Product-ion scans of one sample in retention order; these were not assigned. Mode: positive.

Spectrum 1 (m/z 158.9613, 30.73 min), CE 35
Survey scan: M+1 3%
97.023 <1.00>
101.072 <0.03>
115.058 <0.20>
117.020 <0.07>
118.095 <0.10>
129.014 <0.08>

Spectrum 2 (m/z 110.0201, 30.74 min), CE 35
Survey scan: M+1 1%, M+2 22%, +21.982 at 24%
89.630 <1.00>
98.437 <0.27>

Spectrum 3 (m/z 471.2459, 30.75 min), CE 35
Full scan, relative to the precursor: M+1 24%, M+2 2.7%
177.075 <0.11>
194.890 <0.03>
216.104 <0.05>
217.950 <0.80>
233.907 <0.02>
247.720 <0.02>
384.235 <0.06>
415.272 <0.02>
425.020 <0.02>
428.004 <0.06>
429.919 <1.00>
430.916 <0.03>
445.449 <0.02>
446.764 <0.15>
447.717 <0.16>

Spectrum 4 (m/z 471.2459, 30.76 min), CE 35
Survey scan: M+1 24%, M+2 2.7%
173.027 <0.03>
176.978 <0.08>
217.998 <0.42>
218.962 <0.24>
229.119 <0.07>
230.025 <0.03>
242.049 <0.03>
243.017 <0.03>
299.216 <0.03>
385.182 <0.02>
425.020 <0.04>
429.933 <0.54>
430.996 <1.00>
445.878 <0.04>
447.102 <0.13>
447.996 <0.22>
448.812 <0.12>
456.925 <0.03>

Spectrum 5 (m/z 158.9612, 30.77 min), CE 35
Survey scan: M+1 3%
97.046 <1.00>
101.089 <0.03>
107.048 <0.03>
115.002 <0.19>
117.026 <0.09>
118.013 <0.09>
128.975 <0.08>

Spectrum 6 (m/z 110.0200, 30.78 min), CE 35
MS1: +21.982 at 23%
89.602 <1.00>
98.461 <0.29>

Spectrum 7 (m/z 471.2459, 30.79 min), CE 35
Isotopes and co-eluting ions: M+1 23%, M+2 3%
176.952 <0.13>
195.013 <0.04>
216.133 <0.04>
217.945 <0.88>
220.058 <0.03>
233.973 <0.02>
383.678 <0.02>
384.287 <0.06>
415.240 <0.02>
424.878 <0.03>
427.976 <0.05>
429.382 <0.20>
430.009 <1.00>
430.975 <0.02>
445.793 <0.05>
447.288 <0.31>

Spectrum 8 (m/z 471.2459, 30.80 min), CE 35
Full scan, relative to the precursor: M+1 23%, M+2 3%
177.111 <0.11>
178.054 <0.03>
195.004 <0.03>
217.892 <0.48>
218.991 <0.24>
229.069 <0.07>
233.834 <0.04>
242.959 <0.11>
270.273 <0.03>
385.202 <0.06>
425.011 <0.05>
426.280 <0.05>
430.001 <0.56>
431.005 <1.00>
445.231 <0.03>
446.489 <0.06>
447.550 <0.25>
448.533 <0.21>

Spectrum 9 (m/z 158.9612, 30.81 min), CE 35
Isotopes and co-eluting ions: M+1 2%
97.048 <1.00>
101.077 <0.03>
114.933 <0.19>
117.060 <0.07>
118.047 <0.09>
129.063 <0.08>
138.014 <0.02>

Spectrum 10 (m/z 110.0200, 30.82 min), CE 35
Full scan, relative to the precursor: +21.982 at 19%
89.596 <1.00>
98.377 <0.21>

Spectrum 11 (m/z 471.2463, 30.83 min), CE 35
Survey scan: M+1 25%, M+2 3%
176.995 <0.16>
195.005 <0.04>
216.003 <0.05>
217.952 <1.00>
229.074 <0.02>
247.886 <0.03>
261.839 <0.03>
384.122 <0.09>
415.280 <0.03>
424.946 <0.04>
427.940 <0.06>
429.482 <0.31>
430.087 <1.00>
431.026 <0.03>
445.229 <0.03>
446.474 <0.12>

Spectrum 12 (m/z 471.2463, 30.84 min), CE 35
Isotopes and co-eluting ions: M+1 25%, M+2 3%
176.986 <0.07>
178.083 <0.03>
217.991 <0.43>
218.988 <0.29>
229.013 <0.06>
243.173 <0.05>
258.084 <0.03>
262.229 <0.03>
384.141 <0.03>
385.246 <0.07>
416.009 <0.03>
425.203 <0.04>
426.069 <0.03>
430.107 <0.34>
431.022 <1.00>
446.506 <0.04>
447.871 <0.13>
448.799 <0.18>

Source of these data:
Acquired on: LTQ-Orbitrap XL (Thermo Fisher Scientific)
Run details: blank injection
Project: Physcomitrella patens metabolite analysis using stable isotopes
